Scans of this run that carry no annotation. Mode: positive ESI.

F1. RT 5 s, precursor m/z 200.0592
98.972	100
139.996	22
159.024	13
54.986	7
158.988	5
71.950	3

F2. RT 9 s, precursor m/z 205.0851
118.081	100
145.004	29
160.942	18
84.994	16
145.049	16
103.003	14
188.085	11
175.113	11
186.984	9
128.944	9
170.965	9
169.960	8
149.014	7
88.107	6

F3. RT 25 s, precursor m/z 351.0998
351.100	100
269.000	14
186.995	10
269.117	3
238.111	3
104.994	3
59.063	2
272.977	2
269.080	2
291.104	2
136.946	1
291.157	1
333.170	1
291.083	1

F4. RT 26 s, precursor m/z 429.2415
429.237	100
325.105	6
411.261	5
331.070	5
249.045	4
347.089	4
265.126	4
218.942	3
331.024	3
218.978	3
160.896	3
136.942	3
346.986	3
347.122	2

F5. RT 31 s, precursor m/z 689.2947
409.161	100
437.194	74
689.299	32
425.139	17
453.170	10
274.216	4
627.206	3
416.210	3
627.234	3
433.239	2
439.207	2

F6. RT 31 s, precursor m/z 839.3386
453.167	100
425.136	35
839.339	14

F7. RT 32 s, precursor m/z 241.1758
98.976	100
241.179	87
140.002	55
181.087	46
180.980	39
223.168	19
223.099	16
159.032	16
200.021	9
187.148	8
150.028	8
200.063	8
158.990	7
205.156	7

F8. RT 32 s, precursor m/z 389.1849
389.187	100
105.070	33
106.074	21
269.140	7
121.064	6
107.078	4
282.110	4
268.125	4
122.067	3
123.069	3
103.056	3
219.166	2
329.059	2
147.069	2

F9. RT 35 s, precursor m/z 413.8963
88.113	100
119.085	51
100.114	49
280.125	34
396.213	32
133.065	23
69.032	3

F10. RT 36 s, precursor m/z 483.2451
483.249	100
415.211	32
69.047	27
119.085	13
135.081	3
281.134	3
283.168	3
423.209	3
466.223	2
97.074	2
465.357	2
429.350	1
466.388	1
448.366	1

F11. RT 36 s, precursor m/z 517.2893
102.128	100
103.131	27
103.087	5
60.084	3
416.216	2
119.085	2

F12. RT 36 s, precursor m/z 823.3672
437.193	100
823.368	34
409.161	19

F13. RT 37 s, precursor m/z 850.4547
850.448	100
417.216	89
416.215	65
418.219	62
434.243	47
433.241	40
435.247	38
415.209	30
419.220	23
436.249	17
432.234	16
119.085	14
120.088	10
437.193	5

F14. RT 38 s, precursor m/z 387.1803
331.130	100
105.071	59
175.015	37
121.065	12
275.069	11
231.078	6
267.122	5
369.211	3
119.049	3
227.046	3
133.065	3
147.064	3
83.051	2

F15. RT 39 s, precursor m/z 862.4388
415.211	100
432.239	47
862.434	35
431.208	27
297.133	21
448.233	16
119.086	10
281.138	5
133.065	3
279.122	3
135.080	2

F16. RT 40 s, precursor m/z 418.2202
418.220	100
119.085	52
120.089	48
121.092	14
136.084	6
135.080	5
122.095	3
133.065	3
400.216	2
107.086	2
137.086	2
134.067	2
138.088	2
297.131	1

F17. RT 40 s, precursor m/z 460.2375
415.211	100
119.086	80
135.080	23
443.205	22
281.138	14
107.086	3
397.201	3
295.119	2
147.065	2
129.055	2
133.065	2

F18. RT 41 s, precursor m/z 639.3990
225.195	100
639.393	61
415.208	9
225.133	5
119.086	5
224.179	5
225.160	4
535.166	4
437.187	4
437.201	4
453.167	3

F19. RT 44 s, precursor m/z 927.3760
513.178	100
927.378	67
867.359	53
453.159	17

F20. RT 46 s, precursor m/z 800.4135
415.212	100
369.183	58
386.210	32
800.411	29
432.238	25
313.120	11
119.086	9
281.139	5
135.080	3

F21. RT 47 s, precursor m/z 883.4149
469.213	100
437.193	27
468.189	4
467.187	4
468.136	3
453.169	2

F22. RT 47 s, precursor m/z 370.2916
370.295	100
314.123	11
85.030	9
311.221	4
313.122	4
335.259	3
353.270	2
258.061	2
60.084	2
84.055	1
191.182	1
209.189	1
88.111	1
257.059	1

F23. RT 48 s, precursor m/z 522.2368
449.149	100
393.086	38
522.241	16
337.025	9
437.195	8
505.212	8
260.992	5
466.165	3

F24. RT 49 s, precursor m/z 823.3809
437.193	100
823.375	65
409.172	26
438.197	3
439.201	2

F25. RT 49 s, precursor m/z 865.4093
451.208	100
865.409	37
437.192	19
453.167	7
451.149	3

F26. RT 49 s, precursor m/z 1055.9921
641.787	100
641.284	55
434.186	53
848.885	48
434.683	27
1055.982	23
367.141	13
848.380	9
300.111	9
848.432	5
233.068	5
848.928	3
367.163	3
641.834	3

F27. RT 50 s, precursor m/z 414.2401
397.202	100
119.086	94
263.128	40
135.081	21
133.065	11
107.087	6
207.101	6
247.133	4
199.113	4
217.121	4
129.054	4
261.113	3
159.118	3
157.101	2

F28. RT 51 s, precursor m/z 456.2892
88.114	100
59.063	18
439.239	16
421.335	13
119.086	13
403.323	11
439.350	11
397.202	9
439.329	7
156.140	6
120.090	5
305.153	5
438.245	4
88.076	3

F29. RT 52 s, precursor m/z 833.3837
419.183	100
833.383	36
437.192	22

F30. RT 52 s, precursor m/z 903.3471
903.335	100
489.138	42
867.363	31
489.356	21
453.156	14
437.197	7
489.271	4
488.265	4
411.177	3
488.344	3
507.120	2
489.237	2
471.225	2
487.340	2

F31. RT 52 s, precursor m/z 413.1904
413.195	100
133.065	95
279.123	72
263.129	25
119.088	8
135.079	6
395.180	5
111.045	5
395.196	5
105.072	4
261.112	4
107.088	3
395.274	3
115.073	3

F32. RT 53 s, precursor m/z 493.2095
493.214	100
451.164	64
395.104	27
331.128	23
433.153	12
476.296	11
377.091	10
387.194	10
175.018	9
97.078	9
476.274	8
475.362	5
313.128	4
363.177	4

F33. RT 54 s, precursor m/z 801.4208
415.217	100
416.215	96
801.410	52
370.188	47
369.183	40
433.240	39
432.237	32
399.195	32
387.219	23
437.191	22
119.088	19
387.273	15
801.431	14
386.218	14

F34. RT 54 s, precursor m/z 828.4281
414.228	100
397.201	94
828.428	43
415.211	35
432.239	20
263.129	17
119.086	13
438.199	4
437.195	3
460.272	3

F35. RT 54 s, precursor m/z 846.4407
415.212	100
432.239	30
846.440	17
119.086	9
281.138	7
135.081	2
397.202	2

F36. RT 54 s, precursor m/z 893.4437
479.241	100
893.444	37
437.195	11
419.184	3

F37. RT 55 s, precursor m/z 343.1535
163.076	100
105.034	21
343.152	8
287.069	5
256.175	3
227.041	3

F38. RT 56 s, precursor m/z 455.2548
455.255	100
438.236	22
59.064	18
119.087	13
120.089	6
304.159	2
395.174	1
151.077	1
133.066	1
437.338	1
303.152	1
303.169	1
145.101	1
239.144	1

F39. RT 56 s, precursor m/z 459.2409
399.192	100
343.131	89
459.247	55
442.361	19
321.213	18
406.337	14
59.063	13
161.132	12
339.222	11
414.191	11
339.207	10
287.065	10
88.114	8
162.137	7

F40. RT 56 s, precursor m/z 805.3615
437.193	100
391.190	33
421.201	16
407.183	15

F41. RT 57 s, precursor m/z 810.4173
397.201	100
414.226	96
810.413	33
263.127	24
119.087	13
437.189	5
414.261	4
425.171	4
199.108	4
414.358	4
419.181	3
135.078	2
247.133	2

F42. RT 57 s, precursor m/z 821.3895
407.183	100
437.193	98
821.380	59
479.238	4
453.166	3

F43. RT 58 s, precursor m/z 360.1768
163.076	100
343.154	24
105.034	19
360.180	7

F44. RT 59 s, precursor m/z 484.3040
484.305	100
88.113	46
467.367	10
431.353	8
403.359	7
449.360	6
100.113	4
327.203	4
413.341	4
251.128	2
133.085	2
482.774	2
133.067	1
397.203	1

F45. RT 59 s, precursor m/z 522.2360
449.149	100
505.221	50
393.084	33
337.024	10
437.196	9
105.071	7
385.168	6
260.998	4
88.113	4
265.104	4

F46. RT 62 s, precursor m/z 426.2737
426.276	100
88.113	47
409.313	9
283.174	2
265.148	2
102.129	2
100.112	2
409.200	2
367.196	2
313.140	2
391.323	2
133.065	2
119.085	1
149.024	1

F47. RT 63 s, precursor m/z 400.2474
88.113	100
400.247	43
233.118	19
133.064	16
383.186	6
249.112	3
337.176	3
119.085	3
88.076	3
187.110	2

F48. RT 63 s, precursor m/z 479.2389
479.239	100
419.183	38
438.203	3
88.114	2
303.116	1
462.225	1
335.125	1
435.255	1

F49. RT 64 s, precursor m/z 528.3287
528.329	100
511.385	62
371.227	43
88.113	26
133.085	17
493.386	9
177.111	8
89.061	8
475.383	6
415.209	5
221.139	5
119.085	4
279.231	3
100.113	2

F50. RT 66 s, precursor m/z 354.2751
88.113	100
354.276	61
337.280	10
319.260	5
337.179	4
187.108	4
337.223	4
119.089	3
133.065	3
102.130	2
253.153	2

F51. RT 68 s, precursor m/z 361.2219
361.226	100
301.139	80
185.082	59
259.154	56
129.019	46
163.075	21
240.985	19
164.081	19
302.145	15
139.001	14
111.008	11
89.112	11
157.010	7
277.173	6

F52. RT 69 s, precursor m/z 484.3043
484.306	100
88.114	77
467.365	61
449.366	21
431.353	19
403.359	14
327.203	11
421.367	10
413.343	7
133.086	7
397.199	6
279.236	4
88.077	4
184.074	3

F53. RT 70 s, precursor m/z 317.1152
317.117	100
282.251	73
300.261	40
256.965	37
264.241	29
246.233	12
254.259	11
196.918	10
97.104	9
96.085	7
67.060	5
110.102	5
258.247	4
138.140	4

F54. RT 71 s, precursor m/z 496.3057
496.308	100
100.113	23
397.200	14
184.073	5
263.127	5
478.317	4
83.086	2
119.084	2
283.173	2
185.075	2
186.077	2
104.106	1
479.381	1
479.345	1

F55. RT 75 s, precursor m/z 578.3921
520.340	100
578.393	15
184.074	13
502.329	6

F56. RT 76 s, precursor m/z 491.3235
491.323	100
431.174	29
375.112	12
184.073	9
279.117	5
223.055	5
319.047	3
335.189	2
335.161	2
473.349	2
215.141	2
377.326	2
433.114	2
474.307	2

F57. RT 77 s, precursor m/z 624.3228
624.322	100
542.320	91
483.249	41
461.208	23
564.296	14
503.183	11
566.329	5
564.240	5
607.450	5
521.216	4
262.079	4
507.235	3
104.107	3
146.983	3

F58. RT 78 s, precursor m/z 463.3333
370.735	100
362.222	75
221.146	63
133.088	48
223.171	37
251.115	32
376.266	30
177.114	24
446.329	24
133.066	19
445.305	19
89.059	16
418.266	14
222.149	13

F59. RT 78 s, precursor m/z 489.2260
489.228	100
59.063	30
416.211	20
472.275	18
119.087	9
120.090	8
250.116	6
249.112	4
134.070	4
415.205	4
429.237	3
133.066	3
223.057	3
472.336	2

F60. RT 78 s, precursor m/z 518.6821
459.252	100
88.112	33
313.276	32
146.984	31
438.373	27
456.196	16
488.262	15
455.188	13
427.211	10
459.216	9
184.077	8
487.754	5
184.068	5
86.098	5

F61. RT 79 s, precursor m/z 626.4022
626.403	100
568.338	20
113.095	18
461.206	7
527.301	7
514.311	4
564.284	3
555.442	3
542.325	3
503.202	2
564.306	2
184.071	2
591.466	2
485.248	2

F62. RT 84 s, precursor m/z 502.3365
502.330	100
100.113	26
361.272	16
484.280	9
485.349	6
88.114	5
443.276	3
359.203	2
485.289	2
83.087	2
330.280	2
313.273	1
403.233	1
119.084	1

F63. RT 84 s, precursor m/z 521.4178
184.073	100
503.332	55
185.077	30
104.107	22
125.000	6
105.110	5
338.276	4
86.097	4
519.681	3

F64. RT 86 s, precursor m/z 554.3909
496.340	100
184.073	24
554.394	16
478.330	5
519.412	2

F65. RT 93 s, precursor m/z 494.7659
435.167	100
229.003	72
477.223	60
478.226	59
436.179	43
437.205	22
271.053	21
183.036	16
477.199	16
88.112	10
283.259	9
133.085	6
478.248	6
434.246	5

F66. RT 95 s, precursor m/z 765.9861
518.322	100
765.989	24
459.248	22
519.329	3

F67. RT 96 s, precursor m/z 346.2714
346.276	100
329.007	48
98.984	26
174.991	19
252.997	18
329.263	13
176.990	10
250.999	5
329.080	3
88.114	3
302.048	3
119.087	3
159.116	2
287.137	2

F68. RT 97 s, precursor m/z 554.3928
496.339	100
554.391	14
184.074	12
478.326	8
104.108	3

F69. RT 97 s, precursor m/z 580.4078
522.354	100
184.074	17
504.345	5
531.269	4

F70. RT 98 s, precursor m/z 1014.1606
518.319	100
1014.149	58
459.245	30
519.320	19
460.250	4
104.107	4
544.331	2

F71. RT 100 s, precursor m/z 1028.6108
496.338	100
518.321	35
544.333	20
519.327	12
533.338	8
534.294	7
522.348	7
532.341	6
545.328	6
1017.705	5
104.107	4
459.252	4
184.081	4
497.342	3

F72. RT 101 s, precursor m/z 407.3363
239.149	100
407.342	81
133.089	41
347.204	34
88.115	21
389.371	18
89.058	12
155.008	11
389.279	9
349.162	8
329.268	8
325.160	8
84.080	8
151.096	6

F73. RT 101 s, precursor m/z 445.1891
445.191	100
389.129	34
223.052	13
333.065	10
271.201	7
279.106	3
257.033	3
147.121	3
241.194	2
279.120	2
287.190	2
159.083	2
335.190	2
297.127	2

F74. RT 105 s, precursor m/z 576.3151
576.321	100
477.215	74
435.169	64
229.003	22
559.297	18
520.338	13
379.105	8
183.042	8
100.113	8
119.086	5
423.207	3
184.072	3
165.031	3
425.227	3

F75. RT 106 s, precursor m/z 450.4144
450.414	100
88.114	76
433.155	20
409.193	3
319.197	2
415.311	2

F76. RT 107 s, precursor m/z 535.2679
535.267	100
518.261	17
59.064	14
255.155	9
119.084	5
475.305	5
477.182	3
339.262	3
476.282	3
518.383	2
104.108	2
363.176	2
325.209	2
401.328	2

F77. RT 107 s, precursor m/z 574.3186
557.291	100
574.316	80
119.086	25
421.202	21
423.219	9
492.338	7
434.252	6
539.287	5
133.065	5
407.183	5
289.148	4
405.208	4
556.372	3
433.739	3

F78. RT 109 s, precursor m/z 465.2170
235.149	100
331.146	53
465.224	33
220.126	26
237.164	25
223.148	14
448.348	10
313.133	10
197.074	8
225.067	7
119.086	7
281.105	4
430.330	4
167.063	3

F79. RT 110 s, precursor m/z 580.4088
522.354	100
580.410	18
184.074	12
504.346	7
104.108	2

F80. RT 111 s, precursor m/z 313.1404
149.023	100
91.055	80
313.141	47
205.088	38
220.124	32
235.148	27
121.032	5
239.071	4
65.042	3
59.062	2
282.289	2
155.088	2
271.119	2

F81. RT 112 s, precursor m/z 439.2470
319.194	100
439.247	53
379.217	15
135.079	5
263.127	4
207.100	4
133.065	3
159.116	2
305.177	2
320.197	2

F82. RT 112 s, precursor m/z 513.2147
457.150	100
513.213	41
184.073	3
495.352	2
186.077	2

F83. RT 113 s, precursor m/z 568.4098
510.355	100
568.406	17
184.073	11
492.344	7
104.108	2

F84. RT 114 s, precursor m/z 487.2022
487.197	100
219.054	11
353.126	8
428.288	1
470.397	1
469.382	1
353.199	1
189.149	1
434.374	1
429.238	1
157.069	1

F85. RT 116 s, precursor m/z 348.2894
348.287	100
331.003	47
235.148	46
220.120	25
98.984	23
176.989	20
113.062	20
252.994	16
307.195	11
254.990	9
331.144	8
331.119	7
313.279	7
313.131	7

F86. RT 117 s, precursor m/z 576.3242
576.325	100
531.274	67
119.086	26
88.114	16
397.198	10
263.127	10
133.065	5
411.182	5
307.119	3
516.364	3
184.074	2

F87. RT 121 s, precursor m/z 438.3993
239.149	100
421.353	53
133.087	28
89.061	17
177.112	8
195.123	4
151.097	3
266.285	2

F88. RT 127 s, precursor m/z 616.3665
616.361	100
557.159	28
86.099	8
556.275	4
315.149	4
465.212	3
614.492	3
531.281	3
498.144	3
337.238	2
599.311	2
515.191	2
119.090	2
86.072	2

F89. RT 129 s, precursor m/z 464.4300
464.431	100
88.113	79
171.138	57
292.300	40
310.313	27
446.301	25
447.337	11
390.275	6
429.341	6
401.342	3
343.016	2
447.110	2
223.179	2
411.321	2

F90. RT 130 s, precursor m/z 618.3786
618.375	100
88.113	65
531.275	4
616.411	2

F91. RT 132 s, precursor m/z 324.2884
324.286	100
223.108	36
181.059	20
307.259	15
279.091	12
240.137	11
282.179	11
191.177	7
241.119	6
306.168	5
306.197	5
113.058	4
101.061	4
88.114	3

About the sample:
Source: Homo sapiens
Study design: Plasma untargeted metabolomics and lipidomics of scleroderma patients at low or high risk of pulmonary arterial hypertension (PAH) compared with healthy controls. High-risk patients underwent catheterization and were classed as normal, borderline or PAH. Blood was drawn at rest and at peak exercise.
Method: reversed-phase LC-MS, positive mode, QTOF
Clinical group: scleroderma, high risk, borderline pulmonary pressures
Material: plasma
Treatment: rest
Data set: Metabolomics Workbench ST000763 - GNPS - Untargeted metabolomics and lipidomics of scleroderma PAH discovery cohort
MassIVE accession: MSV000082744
